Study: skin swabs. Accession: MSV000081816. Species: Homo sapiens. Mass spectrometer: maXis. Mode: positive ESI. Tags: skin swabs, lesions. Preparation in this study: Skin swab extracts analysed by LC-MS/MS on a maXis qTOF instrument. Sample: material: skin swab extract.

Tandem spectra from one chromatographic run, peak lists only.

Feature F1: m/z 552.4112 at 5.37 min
{402.320, 100}, {358.294, 86}, {552.409, 64}, {314.270, 46}, {446.345, 45}, {403.325, 27}, {534.405, 20}, {270.241, 16}, {490.372, 15}, {359.302, 12}, {315.271, 12}, {447.356, 9}, {508.386, 9}, {370.245, 7}, {550.630, 6}, {226.213, 6}, {491.375, 6}, {535.398, 4}, {178.050, 4}, {547.337, 4}, {348.220, 4}, {356.689, 3}, {508.987, 3}, {404.316, 3}, {161.120, 3}, {264.186, 3}, {103.074, 3}, {211.136, 3}

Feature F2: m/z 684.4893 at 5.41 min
{490.372, 100}, {446.341, 85}, {534.399, 59}, {684.483, 58}, {89.061, 44}, {402.209, 30}, {681.475, 29}, {402.315, 26}, {358.294, 22}, {535.412, 21}, {582.319, 20}, {341.139, 20}, {257.222, 19}, {664.315, 19}, {349.163, 18}, {359.223, 18}, {177.948, 17}, {183.175, 17}, {189.141, 17}, {195.142, 17}, {357.209, 17}, {492.380, 17}, {303.167, 16}, {567.205, 16}, {681.246, 16}, {133.081, 16}, {477.141, 16}, {681.562, 15}, {144.120, 15}, {359.304, 15}, {364.172, 15}, {241.182, 15}, {641.492, 15}, {459.302, 14}, {159.032, 14}, {380.224, 14}

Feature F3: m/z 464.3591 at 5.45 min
{226.215, 100}, {183.068, 29}, {383.284, 29}, {423.174, 27}, {447.787, 22}, {177.063, 21}, {403.177, 20}, {161.113, 20}, {187.081, 20}, {227.224, 19}, {269.991, 19}, {239.973, 17}, {420.259, 17}, {131.087, 17}, {165.095, 17}, {171.070, 16}, {228.213, 15}, {304.167, 15}, {307.206, 15}, {302.176, 15}, {416.151, 15}, {445.256, 15}, {439.213, 15}, {111.065, 14}, {293.217, 14}, {398.132, 14}, {245.130, 14}, {89.055, 14}, {103.077, 14}, {422.226, 14}, {441.280, 14}, {447.328, 14}, {240.110, 13}, {261.150, 13}, {430.250, 13}, {429.257, 13}

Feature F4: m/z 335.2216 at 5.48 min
{317.203, 100}, {253.209, 97}, {179.138, 72}, {289.232, 60}, {299.203, 51}, {170.102, 43}, {289.210, 40}, {177.128, 39}, {310.080, 38}, {198.112, 37}, {244.210, 37}, {213.165, 34}, {242.194, 34}, {189.038, 32}, {291.196, 32}, {226.216, 32}, {191.186, 31}, {168.092, 29}, {224.136, 28}, {291.232, 28}, {275.141, 28}, {330.913, 28}, {167.106, 27}, {215.136, 25}, {269.183, 25}, {207.133, 25}, {213.131, 24}, {160.115, 24}, {297.185, 22}, {135.112, 20}, {333.235, 20}, {307.236, 20}, {173.099, 19}, {308.129, 19}, {319.224, 19}, {318.216, 19}

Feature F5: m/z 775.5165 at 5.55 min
{317.210, 100}, {133.084, 24}, {271.205, 19}, {319.216, 18}, {773.444, 15}, {773.395, 15}, {753.398, 15}, {736.000, 13}, {459.312, 12}, {459.380, 12}, {318.213, 10}, {766.514, 10}, {767.454, 10}, {462.308, 9}, {189.136, 9}, {610.850, 9}, {481.303, 9}, {177.106, 8}, {289.227, 8}, {693.984, 8}, {467.220, 8}, {231.165, 7}, {297.187, 7}, {251.166, 7}, {273.228, 7}, {456.275, 7}, {739.170, 7}, {441.202, 7}, {213.106, 7}, {457.369, 7}, {764.335, 7}, {421.280, 7}, {233.161, 7}, {766.397, 7}, {322.183, 6}, {441.304, 6}

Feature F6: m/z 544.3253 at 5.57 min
{228.120, 100}, {133.086, 10}, {229.126, 10}, {339.199, 10}, {147.098, 7}, {89.057, 7}, {309.184, 7}, {247.140, 6}, {167.121, 6}, {322.185, 6}, {472.389, 6}, {498.497, 5}, {512.320, 5}, {472.808, 5}, {351.193, 4}, {542.293, 4}, {226.111, 4}, {161.116, 4}, {304.287, 4}, {382.148, 4}, {97.064, 4}, {219.153, 4}, {434.941, 4}, {449.766, 4}, {237.073, 4}, {101.071, 4}, {191.146, 4}, {490.215, 4}, {187.133, 4}, {198.135, 4}, {501.382, 4}, {316.220, 4}, {542.374, 4}, {340.204, 3}, {424.330, 3}, {313.144, 3}

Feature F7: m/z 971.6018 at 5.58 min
{655.393, 100}, {339.195, 90}, {321.183, 72}, {399.172, 55}, {777.950, 47}, {656.399, 47}, {487.354, 37}, {183.182, 36}, {357.144, 35}, {912.011, 35}, {645.337, 34}, {367.168, 34}, {720.333, 33}, {161.131, 32}, {455.163, 31}, {731.319, 29}, {797.984, 29}, {817.955, 27}, {855.401, 27}, {340.189, 27}, {513.271, 25}, {340.212, 25}, {616.279, 24}, {675.286, 24}, {597.369, 23}, {333.171, 23}, {367.116, 23}, {501.229, 22}, {714.346, 22}, {755.389, 22}, {777.419, 22}, {184.154, 21}, {363.211, 21}, {922.021, 21}, {337.177, 21}, {619.289, 21}

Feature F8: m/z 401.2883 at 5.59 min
{401.287, 100}, {399.173, 10}, {352.224, 3}, {328.661, 3}, {122.045, 3}, {270.240, 3}, {339.216, 3}, {222.121, 3}, {340.192, 3}, {399.254, 3}, {113.131, 3}, {159.115, 2}, {386.283, 2}, {163.108, 2}, {250.219, 2}, {325.063, 2}, {398.042, 2}, {364.233, 2}, {358.214, 2}, {341.240, 2}, {357.153, 2}, {161.128, 2}, {312.272, 2}, {353.240, 2}, {358.195, 2}, {319.283, 1}, {344.813, 1}, {173.081, 1}, {257.225, 1}, {365.158, 1}

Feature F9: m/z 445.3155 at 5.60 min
{445.312, 100}, {349.289, 13}, {442.327, 8}, {443.266, 7}, {443.314, 7}, {303.164, 6}, {330.154, 5}, {205.053, 5}, {127.114, 5}, {398.302, 5}, {213.169, 4}, {85.101, 4}, {376.123, 4}, {353.223, 4}, {345.729, 4}, {413.214, 4}, {429.223, 4}, {423.123, 4}, {192.179, 4}, {205.125, 4}, {335.237, 4}, {430.809, 4}, {343.205, 3}, {378.210, 3}, {403.213, 3}, {138.102, 3}, {261.132, 3}, {330.209, 3}, {320.316, 3}, {303.199, 3}, {177.018, 3}, {351.235, 3}, {443.199, 3}, {256.227, 3}, {274.994, 3}, {115.075, 3}

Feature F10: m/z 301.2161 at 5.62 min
{255.209, 100}, {193.126, 85}, {217.122, 42}, {299.207, 42}, {201.161, 37}, {257.221, 30}, {283.172, 25}, {108.089, 25}, {199.148, 25}, {283.216, 23}, {157.101, 20}, {283.247, 20}, {282.199, 19}, {149.056, 16}, {169.047, 16}, {253.149, 15}, {107.089, 14}, {197.128, 14}, {243.176, 14}, {198.114, 14}, {211.147, 14}, {238.219, 14}, {191.106, 14}, {277.161, 13}, {239.140, 12}, {253.188, 12}, {281.181, 12}, {177.086, 11}, {185.132, 10}, {256.211, 10}, {123.112, 10}, {205.122, 9}, {270.109, 9}, {151.022, 8}, {261.083, 7}, {212.239, 7}

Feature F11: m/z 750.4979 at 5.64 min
{750.502, 100}, {297.241, 7}, {748.495, 6}, {748.534, 6}, {399.183, 5}, {377.193, 5}, {651.402, 5}, {522.325, 5}, {503.301, 5}, {335.222, 5}, {647.409, 5}, {652.391, 5}, {562.796, 5}, {148.109, 4}, {389.151, 4}, {311.202, 4}, {305.157, 4}, {396.258, 4}, {506.255, 4}, {438.208, 4}, {131.105, 4}, {282.133, 4}, {746.979, 4}, {259.096, 4}, {287.142, 4}, {349.189, 3}, {189.048, 3}, {603.337, 3}, {426.120, 3}, {444.220, 3}, {465.150, 3}, {731.545, 3}, {696.362, 3}, {496.242, 3}, {455.188, 3}, {577.397, 3}

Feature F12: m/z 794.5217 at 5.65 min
{794.521, 100}, {792.478, 17}, {424.273, 14}, {421.222, 13}, {327.220, 13}, {439.074, 12}, {219.130, 12}, {657.374, 12}, {517.249, 12}, {792.557, 11}, {438.201, 11}, {103.038, 10}, {456.218, 10}, {509.321, 10}, {341.259, 10}, {358.216, 10}, {713.473, 10}, {791.972, 10}, {399.171, 10}, {504.172, 10}, {333.274, 10}, {530.277, 9}, {474.224, 9}, {485.314, 9}, {711.424, 9}, {792.316, 9}, {509.295, 9}, {559.234, 9}, {243.127, 9}, {297.249, 9}, {303.179, 9}, {441.095, 9}, {536.404, 9}, {792.409, 9}, {439.284, 9}, {441.330, 9}

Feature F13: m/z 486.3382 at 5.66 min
{486.337, 100}, {484.382, 10}, {405.331, 9}, {377.759, 7}, {146.129, 6}, {189.164, 6}, {344.186, 6}, {177.102, 6}, {193.164, 5}, {287.176, 5}, {405.151, 5}, {364.281, 5}, {283.181, 5}, {381.159, 5}, {484.294, 5}, {441.385, 5}, {397.313, 4}, {341.264, 4}, {443.184, 4}, {147.100, 4}, {384.232, 4}, {359.236, 4}, {438.287, 4}, {229.117, 4}, {167.102, 4}, {363.292, 4}, {425.314, 4}, {134.092, 4}, {151.097, 4}, {161.135, 4}, {181.110, 4}, {213.130, 4}, {105.067, 4}, {277.199, 4}, {484.130, 4}, {135.078, 3}

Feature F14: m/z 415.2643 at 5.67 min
{415.265, 100}, {319.277, 28}, {336.306, 17}, {413.233, 16}, {275.266, 14}, {177.116, 13}, {361.279, 12}, {165.125, 12}, {175.128, 11}, {245.134, 10}, {228.117, 9}, {241.102, 9}, {317.260, 8}, {357.158, 7}, {319.187, 7}, {151.090, 7}, {294.289, 6}, {173.127, 5}, {385.183, 4}, {285.078, 4}

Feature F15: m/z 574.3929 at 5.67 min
{574.390, 100}, {572.439, 16}, {228.116, 8}, {177.112, 6}, {103.076, 6}, {572.367, 6}, {112.072, 5}, {494.374, 5}, {181.128, 5}, {210.047, 5}, {249.164, 5}, {295.840, 5}, {180.109, 4}, {147.104, 4}, {376.200, 4}, {133.084, 4}, {221.100, 4}, {306.169, 4}, {311.141, 4}, {356.225, 4}, {192.096, 4}, {129.067, 4}, {371.229, 4}, {373.232, 3}, {255.250, 3}, {299.243, 3}, {400.725, 3}, {240.228, 3}, {353.844, 3}, {509.983, 3}, {287.161, 3}, {351.937, 3}, {279.078, 3}, {184.092, 3}, {187.139, 3}, {527.140, 3}

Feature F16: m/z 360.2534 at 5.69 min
{318.294, 100}, {256.231, 94}, {255.240, 82}, {315.191, 82}, {360.253, 62}, {187.112, 51}, {188.166, 28}, {300.198, 27}, {319.216, 21}, {201.159, 19}, {200.114, 18}, {185.083, 18}, {299.201, 17}, {311.666, 17}, {186.215, 17}, {320.223, 17}, {285.186, 17}, {316.199, 17}, {269.199, 16}, {340.699, 15}, {341.113, 15}, {97.100, 15}, {319.321, 14}, {212.237, 13}, {258.208, 13}, {301.241, 13}, {227.143, 12}, {309.094, 12}, {253.196, 11}, {343.274, 10}, {199.105, 9}, {243.142, 8}, {285.240, 7}, {344.308, 7}

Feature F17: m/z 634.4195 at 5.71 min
{319.227, 100}, {317.210, 60}, {315.193, 17}, {318.212, 15}, {631.345, 14}, {320.227, 12}, {632.352, 10}, {316.198, 9}, {634.418, 7}, {560.412, 6}, {588.402, 6}, {427.292, 5}, {89.059, 4}, {321.233, 4}, {341.708, 4}, {449.734, 4}, {94.067, 4}, {271.203, 4}, {145.127, 4}, {302.220, 3}, {348.189, 3}, {231.211, 3}, {561.413, 3}, {428.314, 3}, {587.559, 3}, {507.300, 3}, {632.417, 3}, {315.268, 3}

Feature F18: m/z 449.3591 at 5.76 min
{449.362, 100}, {406.352, 84}, {255.242, 76}, {212.237, 21}, {177.110, 17}, {137.057, 13}, {243.064, 12}, {409.131, 12}, {399.270, 12}, {205.166, 11}, {304.168, 11}, {427.165, 10}, {89.049, 10}, {180.997, 9}, {265.166, 9}, {381.156, 9}, {350.228, 9}, {391.196, 9}, {389.300, 9}, {402.157, 8}, {256.247, 8}, {247.160, 8}, {308.009, 8}, {243.107, 8}, {425.203, 8}, {382.166, 7}, {446.787, 7}, {278.127, 7}, {400.104, 7}, {285.147, 7}, {286.051, 7}, {432.225, 7}, {256.225, 7}, {273.215, 7}, {432.306, 7}, {117.090, 7}

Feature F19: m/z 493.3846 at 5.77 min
{415.305, 100}, {255.241, 67}, {409.140, 56}, {184.070, 48}, {205.028, 44}, {450.386, 42}, {414.244, 39}, {240.229, 35}, {160.146, 35}, {217.167, 35}, {159.013, 34}, {385.294, 32}, {133.087, 32}, {374.275, 32}, {221.192, 32}, {101.065, 30}, {487.013, 30}, {331.227, 29}, {491.281, 28}, {256.252, 28}, {319.222, 28}, {434.239, 28}, {301.145, 27}, {445.278, 27}, {256.222, 26}, {428.337, 26}, {269.181, 26}, {437.229, 26}, {431.313, 25}, {478.337, 25}, {175.152, 25}, {202.954, 25}, {296.064, 25}, {351.297, 24}, {393.135, 24}, {453.157, 24}

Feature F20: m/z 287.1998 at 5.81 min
{287.196, 100}, {269.186, 44}, {271.201, 27}, {211.110, 21}, {251.176, 20}, {96.083, 19}, {261.187, 19}, {87.042, 18}, {187.153, 17}, {226.162, 16}, {268.179, 16}, {270.163, 16}, {213.121, 16}, {270.181, 15}, {269.160, 14}, {179.083, 13}, {262.887, 13}, {270.267, 5}, {243.205, 3}

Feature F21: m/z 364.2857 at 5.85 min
{319.222, 100}, {320.228, 16}, {191.137, 15}, {342.701, 13}, {113.096, 13}, {178.145, 12}, {362.324, 12}, {256.216, 11}, {267.228, 11}, {184.127, 11}, {105.070, 10}, {145.102, 10}, {352.718, 10}, {273.226, 10}, {322.729, 10}, {325.158, 9}, {98.982, 9}, {303.202, 9}, {247.112, 9}, {321.235, 9}, {323.223, 8}, {258.231, 8}, {261.191, 8}, {253.203, 8}, {283.198, 8}, {301.221, 7}, {324.243, 7}, {249.265, 7}, {259.194, 7}, {195.117, 6}, {275.163, 6}, {276.242, 3}

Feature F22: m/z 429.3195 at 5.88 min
{429.319, 100}, {308.292, 20}, {427.348, 7}, {407.231, 5}, {206.085, 5}, {258.075, 4}, {263.233, 4}, {271.233, 4}, {207.133, 3}, {229.194, 3}, {409.350, 3}, {369.240, 3}, {404.191, 3}, {316.911, 3}, {388.179, 3}, {164.156, 3}, {367.147, 3}, {413.274, 3}, {240.154, 3}, {171.065, 3}, {371.275, 3}, {395.291, 3}, {289.135, 3}, {333.290, 3}, {189.161, 2}, {409.172, 2}, {397.300, 2}, {427.121, 2}, {408.239, 2}, {309.303, 2}, {427.298, 2}, {413.310, 2}, {243.125, 2}, {393.265, 2}, {358.209, 1}, {410.825, 1}

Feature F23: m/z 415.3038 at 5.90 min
{415.303, 100}, {319.284, 29}, {397.305, 10}, {289.216, 7}, {413.194, 6}, {235.167, 5}, {320.289, 5}, {175.148, 3}, {233.150, 3}, {121.101, 3}, {221.189, 3}, {399.290, 3}, {326.168, 3}, {159.115, 3}, {189.056, 3}, {413.001, 3}, {182.114, 3}, {168.105, 2}, {243.213, 2}, {398.224, 2}, {413.299, 2}, {191.104, 2}, {129.096, 2}, {187.150, 2}, {334.267, 2}, {110.101, 2}, {301.215, 2}, {366.156, 2}, {336.305, 2}, {127.148, 2}, {317.212, 2}, {133.083, 2}, {152.095, 2}, {183.109, 2}, {206.117, 2}, {223.167, 2}

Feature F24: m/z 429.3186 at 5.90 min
{429.317, 100}, {308.288, 14}, {151.095, 11}, {133.072, 5}, {411.327, 5}, {151.058, 5}, {342.187, 5}, {133.091, 5}, {263.170, 5}, {89.062, 5}, {178.113, 5}, {287.195, 5}, {285.202, 5}, {191.130, 4}, {327.210, 4}, {345.180, 4}, {413.295, 4}, {427.328, 4}, {410.294, 4}, {284.201, 4}, {315.174, 4}, {386.201, 4}, {369.226, 4}, {427.358, 4}, {373.095, 3}, {143.110, 3}, {121.097, 3}, {237.109, 3}, {192.152, 3}, {413.248, 3}, {115.037, 2}, {326.312, 2}, {175.144, 2}, {425.295, 2}, {391.309, 2}, {376.002, 2}

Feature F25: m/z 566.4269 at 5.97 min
{240.231, 100}, {566.424, 62}, {241.234, 19}, {522.399, 13}, {523.400, 5}, {538.424, 4}, {212.235, 3}

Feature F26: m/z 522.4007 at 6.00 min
{240.231, 100}, {522.399, 67}, {241.235, 16}, {478.374, 13}, {494.403, 6}, {212.238, 4}

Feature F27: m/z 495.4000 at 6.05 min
{254.248, 100}, {255.251, 46}, {240.231, 31}, {478.371, 29}, {493.390, 17}, {492.387, 14}, {479.374, 9}, {241.234, 7}, {355.277, 4}, {435.235, 4}, {448.358, 3}

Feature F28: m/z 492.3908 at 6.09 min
{254.247, 100}, {492.386, 26}, {255.247, 18}, {451.200, 13}, {355.282, 6}, {212.236, 5}, {435.236, 4}, {472.350, 4}, {415.271, 4}, {446.279, 4}, {450.373, 4}, {171.064, 3}, {453.335, 3}, {448.366, 3}

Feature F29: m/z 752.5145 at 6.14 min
{752.514, 100}, {355.279, 35}, {233.189, 13}, {277.216, 12}, {133.086, 11}, {435.235, 9}, {631.440, 8}, {457.213, 8}, {177.116, 7}, {735.480, 6}, {750.525, 5}, {545.268, 5}, {671.512, 5}, {371.247, 5}, {193.122, 5}, {275.195, 4}, {750.467, 4}, {363.258, 4}, {89.059, 4}, {625.138, 4}, {605.441, 3}, {259.203, 3}, {632.447, 3}, {501.246, 3}, {278.217, 3}, {533.322, 3}, {514.350, 3}, {669.152, 3}, {134.089, 3}, {437.226, 3}, {161.097, 3}, {349.179, 3}, {689.435, 3}, {175.095, 3}, {356.287, 3}, {720.456, 3}

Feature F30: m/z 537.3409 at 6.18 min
{537.338, 100}, {399.307, 11}, {534.390, 4}, {479.264, 3}, {229.214, 3}, {400.309, 3}, {465.244, 2}, {459.297, 2}, {240.229, 2}, {291.257, 2}, {243.125, 2}, {345.235, 2}, {200.098, 1}, {377.328, 1}, {189.043, 1}, {175.131, 1}, {199.094, 1}, {147.098, 1}, {287.151, 1}, {301.112, 1}, {254.222, 1}, {101.065, 1}, {293.190, 1}, {85.060, 1}, {355.276, 1}, {371.265, 1}, {140.080, 1}, {191.178, 1}, {186.088, 1}, {215.090, 1}, {399.352, 1}, {528.284, 1}, {235.155, 1}, {133.086, 1}, {247.206, 1}, {299.187, 1}

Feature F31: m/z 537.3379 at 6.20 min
{537.338, 100}, {399.306, 20}, {400.310, 9}, {257.174, 8}, {495.225, 7}, {459.306, 6}, {239.165, 5}, {283.193, 5}, {301.207, 5}, {479.262, 5}, {227.208, 4}, {177.111, 4}, {229.214, 4}, {145.122, 4}, {233.066, 3}, {415.265, 3}, {327.218, 3}, {493.295, 3}, {147.102, 3}, {497.369, 3}, {387.236, 3}, {240.232, 3}, {305.236, 3}, {475.314, 2}, {101.058, 2}, {279.174, 2}, {365.236, 2}, {133.084, 2}, {301.085, 2}, {417.297, 2}, {282.253, 2}, {374.745, 2}, {452.128, 2}, {189.152, 2}, {228.215, 2}, {171.173, 2}

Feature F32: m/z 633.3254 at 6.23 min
{633.324, 100}, {553.434, 9}, {513.377, 7}, {514.384, 4}, {133.084, 3}, {554.451, 3}, {89.059, 3}, {553.366, 2}, {177.109, 2}, {239.087, 2}, {371.228, 2}, {631.370, 1}, {511.451, 1}, {131.069, 1}, {343.243, 1}, {555.440, 1}, {631.339, 1}, {239.148, 1}, {94.068, 1}, {300.157, 1}, {233.070, 1}, {193.036, 1}, {243.122, 1}, {265.103, 1}, {160.045, 1}, {266.162, 1}, {470.730, 1}, {574.977, 1}, {551.353, 1}, {369.134, 1}, {161.097, 1}, {192.140, 1}, {327.126, 1}, {487.357, 1}, {343.214, 1}, {615.417, 1}

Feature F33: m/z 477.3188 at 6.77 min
{475.302, 100}, {477.317, 96}, {475.806, 43}, {359.293, 13}, {177.115, 9}, {342.276, 5}, {282.275, 5}, {341.275, 5}, {474.789, 5}, {107.086, 5}, {475.384, 4}, {127.032, 4}, {357.313, 4}, {133.084, 4}, {218.099, 4}, {155.093, 4}, {205.019, 4}, {431.800, 4}, {440.364, 4}, {176.152, 3}, {175.147, 3}, {229.167, 3}, {297.192, 3}, {374.714, 3}, {360.282, 3}, {161.125, 3}, {217.153, 3}

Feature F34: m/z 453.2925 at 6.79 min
{453.292, 100}, {351.701, 23}, {177.108, 23}, {351.200, 22}, {89.059, 19}, {133.085, 12}, {315.184, 8}, {221.132, 7}, {450.825, 7}, {437.229, 6}, {451.362, 6}, {166.085, 4}, {233.154, 4}, {253.202, 4}, {165.089, 4}, {210.116, 4}, {255.143, 4}, {85.104, 3}, {235.154, 3}, {135.069, 3}, {141.017, 3}, {348.160, 3}, {171.170, 3}, {212.116, 3}, {451.761, 3}, {188.106, 3}, {450.789, 3}, {451.325, 3}, {253.127, 3}, {359.682, 3}, {374.047, 3}, {144.077, 3}

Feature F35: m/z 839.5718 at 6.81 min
{839.569, 100}, {837.553, 5}, {836.623, 3}, {835.622, 2}, {133.086, 1}, {836.569, 1}, {89.064, 1}, {636.385, 1}, {115.079, 1}, {457.259, 1}, {177.118, 1}, {401.253, 1}, {684.421, 1}, {268.176, 1}, {184.074, 1}, {430.975, 1}, {804.961, 1}, {672.986, 1}, {529.284, 1}, {413.180, 1}, {126.010, 1}, {342.270, 1}, {663.175, 1}, {751.506, 1}, {219.123, 1}

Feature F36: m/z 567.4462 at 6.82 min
{565.370, 100}, {567.448, 20}, {287.253, 15}, {229.219, 12}, {131.106, 9}, {243.231, 8}, {125.130, 7}, {323.951, 6}, {277.196, 6}, {230.218, 6}, {145.118, 6}, {208.141, 5}, {244.238, 5}, {565.308, 5}, {191.124, 5}, {273.235, 5}, {205.137, 5}, {215.196, 5}, {325.220, 5}, {186.193, 4}, {565.087, 4}, {541.367, 4}, {101.101, 4}, {117.092, 4}, {207.164, 4}, {163.136, 4}, {230.198, 4}, {150.052, 4}, {280.081, 4}, {539.272, 4}, {564.610, 4}, {203.173, 4}, {157.119, 4}, {205.167, 4}, {126.142, 4}, {245.230, 4}

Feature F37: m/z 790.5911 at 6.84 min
{790.592, 100}, {788.422, 23}, {133.082, 23}, {177.108, 20}, {327.199, 19}, {787.493, 16}, {227.198, 16}, {788.470, 15}, {389.273, 14}, {787.430, 14}, {707.481, 13}, {309.206, 12}, {788.566, 12}, {608.876, 11}, {540.868, 11}, {87.047, 11}, {188.138, 10}, {313.152, 10}, {745.410, 9}, {134.082, 9}, {356.965, 9}, {195.122, 8}, {464.024, 8}, {135.093, 8}, {494.270, 8}, {89.070, 8}, {524.133, 8}, {390.268, 8}, {219.118, 8}, {788.656, 8}, {385.260, 8}, {569.213, 7}, {239.102, 7}, {788.320, 7}, {336.282, 7}, {447.245, 7}

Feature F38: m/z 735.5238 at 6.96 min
{735.523, 100}, {733.497, 2}, {731.565, 2}, {193.052, 1}, {732.510, 1}, {733.284, 1}, {733.589, 1}, {614.888, 1}, {83.049, 1}, {219.016, 1}, {249.170, 1}, {377.181, 1}, {593.337, 1}, {674.905, 1}, {729.484, 1}, {255.037, 1}, {281.211, 1}, {731.986, 1}, {199.167, 1}, {428.208, 1}, {553.231, 1}, {334.156, 1}, {663.453, 1}, {355.270, 1}

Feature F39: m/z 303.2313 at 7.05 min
{303.227, 100}, {285.218, 48}, {257.227, 47}, {284.057, 26}, {230.199, 25}, {285.276, 22}, {139.109, 22}, {175.148, 22}, {180.882, 22}, {275.232, 22}, {107.082, 21}, {123.119, 21}, {287.050, 20}, {229.193, 18}, {171.117, 17}, {149.118, 16}, {193.117, 16}, {201.172, 15}, {301.203, 14}, {257.790, 10}, {260.061, 6}, {150.197, 5}

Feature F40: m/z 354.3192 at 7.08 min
{354.315, 100}, {331.311, 35}, {129.075, 29}, {313.290, 20}, {121.064, 16}, {97.099, 16}, {99.061, 16}, {297.030, 13}, {295.155, 12}, {95.082, 11}, {344.683, 11}, {295.265, 11}, {113.127, 10}, {141.106, 10}, {349.317, 10}, {351.313, 9}, {228.118, 9}, {326.184, 8}, {337.135, 8}, {332.313, 7}, {298.109, 6}, {313.686, 4}, {300.912, 3}, {313.868, 3}, {255.209, 2}
